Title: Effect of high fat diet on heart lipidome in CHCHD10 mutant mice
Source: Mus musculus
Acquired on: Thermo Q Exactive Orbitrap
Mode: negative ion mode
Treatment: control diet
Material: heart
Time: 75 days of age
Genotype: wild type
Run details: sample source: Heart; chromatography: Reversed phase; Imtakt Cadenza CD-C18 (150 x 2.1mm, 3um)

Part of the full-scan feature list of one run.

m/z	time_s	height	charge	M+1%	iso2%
236.1048	972	1.2e5	-	-	-
806.4957	972	8.8e4	-	-	-
294.1787	972	8.6e4	-	-	-
935.5341	973	4.2e5	1	46	18
977.5379	973	3.9e5	1	66	23
1576.0721	973	2.2e5	1	111	69
1006.5319	973	1.5e5	1	64	-
1048.5049	973	1.2e5	-	-	-
964.5411	973	1.1e5	-	-	-
1002.5075	973	8.4e4	-	-	-
219.1466	973	5.5e4	-	-	-
986.5347	974	4.6e5	-	-	-
961.5472	974	1.6e5	-	-	-
1012.5501	974	1.6e5	1	63	-
844.5499	974	1.6e5	1	35	-
988.5433	974	1.1e5	-	-	-
1039.5047	974	8.0e4	-	-	-
1029.5369	974	8.0e4	-	-	-
690.0044	974	7.4e4	-	-	-
1045.5231	974	6.4e4	-	-	-
774.5058	974	5.1e4	-	-	-
798.5367	974	4.9e4	-	-	-
1205.7516	975	3.2e5	1	57	29
908.5195	975	1.8e5	-	-	-
839.5431	975	1.7e5	-	-	-
712.4926	975	1.1e5	1	54	-
1003.5218	975	1.0e5	1	73	-
1055.5379	975	9.2e4	-	-	-
694.4814	975	8.2e4	-	-	-
1037.4950	975	8.2e4	-	-	-
870.5578	975	7.6e4	-	-	-
833.5092	975	7.6e4	-	-	-
970.5181	975	7.5e4	-	-	-
649.9529	975	6.3e4	-	-	-
976.5052	975	6.2e4	-	-	-
900.4725	975	5.9e4	-	-	-
994.5233	975	5.8e4	-	-	-
812.5234	976	5.2e5	1	55	-
855.4910	976	1.5e5	-	-	-
822.5666	976	1.5e5	-	-	-
906.4873	976	1.2e5	-	-	-
379.2681	976	6.1e4	-	-	-
922.5695	977	1.1e5	-	-	-
906.6156	977	8.6e4	1	69	-
836.5805	977	7.8e4	1	52	-
721.4815	977	7.6e4	-	-	-
525.4630	977	7.2e4	-	-	-
901.5347	977	6.6e4	-	-	-
832.5429	979	2.2e5	-	-	-
767.5188	979	1.5e5	1	51	-
951.5245	979	8.3e4	1	88	70
1557.0948	979	6.9e4	-	-	-
312.1716	979	6.6e4	-	-	-
830.4963	979	6.2e4	-	-	-
347.0393	979	5.6e4	-	-	-
547.5072	979	5.5e4	-	-	-
886.5047	979	5.4e4	-	-	-
1166.9900	979	4.6e4	-	-	-
1553.1254	980	4.3e5	1	87	48
818.5168	980	2.7e5	1	61	-
877.5277	980	1.8e5	-	-	-
831.5250	980	1.3e5	-	-	-
1473.0801	980	1.3e5	1	75	35
1453.0889	980	1.2e5	-	-	-
1579.1447	980	1.2e5	1	105	-
233.1542	980	9.4e4	-	-	-
650.9485	980	8.2e4	1	55	-
899.5130	980	7.4e4	-	-	-
254.0640	980	6.8e4	-	-	-
784.5154	980	6.1e4	-	-	-
883.5390	981	4.9e5	1	45	-
747.5097	981	2.4e5	-	-	-
799.5370	981	2.1e5	-	-	-
1518.1190	981	1.1e5	1	103	-
779.5423	981	9.8e4	-	-	-
1541.0630	981	9.0e4	-	-	-
900.5283	981	7.6e4	-	-	-
970.5792	981	7.4e4	-	-	-
1467.1236	981	6.8e4	-	-	-
896.5008	981	5.9e4	-	-	-
732.4978	981	4.9e4	-	-	-
833.5484	982	1.3e5	-	-	-
893.4935	982	1.2e5	-	-	-
634.8806	982	1.1e5	-	-	-
1570.1152	982	8.3e4	1	88	-
716.5024	982	7.7e4	-	-	-
746.4824	982	6.2e4	-	-	-
1450.1320	983	4.9e5	1	88	44
809.5183	983	4.6e5	1	74	-
814.5331	983	1.4e5	-	-	-
720.4971	983	1.1e5	-	-	-
945.5121	983	9.3e4	-	-	-
941.4859	983	7.8e4	-	-	-
926.5050	983	5.9e4	-	-	-
747.0335	983	5.8e4	-	-	-
1559.0777	984	2.4e5	1	88	62
339.1994	984	2.3e5	-	-	-
833.9063	984	9.9e4	-	-	-
872.4856	986	3.1e5	1	55	-
873.5281	986	2.1e5	-	-	-
892.4877	986	1.9e5	-	-	-
975.4553	986	1.8e5	1	49	-
751.5764	986	1.2e5	-	-	-
473.2818	986	1.1e5	-	-	-
940.4711	986	9.7e4	-	-	-
986.4676	986	9.6e4	-	-	-
924.4977	987	4.8e5	1	39	-
325.1840	987	3.9e5	1	25	-
860.5448	987	3.5e5	-	-	-
902.5194	987	3.5e5	1	49	16
919.5048	987	3.0e5	1	54	-
806.5398	987	1.8e5	-	-	-
932.5046	987	1.5e5	-	-	-
936.4534	987	1.4e5	-	-	-
297.1525	987	9.6e4	-	-	-
208.6346	988	3.4e5	-	-	-
918.4798	988	3.3e5	-	-	-
979.4519	988	2.9e5	-	-	-
835.1722	988	1.3e5	-	-	-
208.7600	988	8.9e4	-	-	-
1572.1669	989	3.8e5	1	70	-
835.4660	989	2.8e5	-	-	-
799.6285	989	2.4e5	-	-	-
1566.0728	989	1.9e5	1	110	-
747.4959	990	3.8e5	1	42	-
850.6252	990	3.3e5	-	-	-
834.6352	990	2.5e5	-	-	-
722.6110	990	2.3e5	-	-	-
772.6084	990	2.3e5	-	-	-
962.5334	990	2.1e5	-	-	-
880.5966	990	1.9e5	-	-	-
208.8854	990	1.4e5	-	-	-
1529.1273	991	4.1e5	1	90	45
805.5380	991	3.6e5	-	-	-
1558.0988	991	3.3e5	1	103	-
859.5141	991	2.8e5	-	-	-
759.5173	991	2.8e5	-	-	-
911.5255	991	2.0e5	-	-	-
831.5553	991	1.7e5	-	-	-
207.6351	991	1.4e5	-	-	-
956.5184	992	3.0e5	1	58	-
910.5193	992	2.1e5	-	-	-
878.5326	992	2.0e5	-	-	-
722.6159	992	2.0e5	-	-	-
206.7681	992	1.1e5	-	-	-
723.4965	994	2.9e5	-	-	-
723.6188	994	1.5e5	-	-	-
1266.9828	994	1.4e5	-	-	-
206.6427	995	5.4e5	-	-	-
825.9286	995	2.6e5	-	-	-
206.8935	996	2.5e5	-	-	-
213.8256	997	2.1e5	-	-	-
886.2586	998	2.4e5	-	-	-
864.5761	999	5.0e5	1	27	-
856.5885	999	3.3e5	-	-	-
221.8918	999	8.1e4	-	-	-
221.6408	1000	3.5e5	-	-	-
884.8615	1000	3.4e5	-	-	-
221.5154	1000	1.5e5	-	-	-
297.1525	1000	8.5e4	-	-	-
213.1468	1002	8.6e4	-	-	-
869.5668	1003	3.7e5	-	-	-
761.9514	1003	2.2e5	-	-	-
842.5471	1004	4.8e5	-	-	-
921.5686	1004	3.0e5	-	-	-
732.4959	1005	5.1e5	-	-	-
231.9310	1005	3.2e5	-	-	-
205.1476	1005	2.6e5	-	-	-
219.2759	1005	7.6e4	-	-	-
825.5054	1006	4.5e5	-	-	-
892.4647	1006	3.8e5	-	-	-
846.4674	1007	2.4e5	-	-	-
832.5489	1008	1.8e5	-	-	-
215.0095	1010	2.5e5	-	-	-
326.1872	1010	9.6e4	-	-	-
758.5129	1011	4.6e5	1	40	-
1574.0191	1011	3.5e5	-	-	-
919.4848	1011	2.1e5	-	-	-
760.5150	1012	5.3e5	-	-	-
585.3287	1013	5.1e5	1	45	-
851.5195	1013	3.2e5	-	-	-
872.4839	1013	3.0e5	1	62	-
775.5480	1013	2.4e5	-	-	-
908.5632	1013	1.5e5	-	-	-
772.5293	1014	2.9e5	-	-	-
900.5756	1014	2.2e5	-	-	-
1585.1236	1014	1.8e5	-	-	-
860.5440	1015	2.8e5	-	-	-
761.5166	1015	2.2e5	-	-	-
803.1662	1015	8.9e4	-	-	-
794.5317	1016	4.2e5	-	-	-
473.2822	1016	1.1e5	-	-	-
208.6441	1016	6.0e4	-	-	-
820.5522	1018	5.4e5	1	39	-
200.6426	1018	2.6e5	-	-	-
932.5180	1018	1.9e5	-	-	-
801.9674	1018	1.1e5	-	-	-
200.8937	1018	7.8e4	-	-	-
793.5360	1019	5.2e5	-	-	-
720.4979	1019	3.8e5	-	-	-
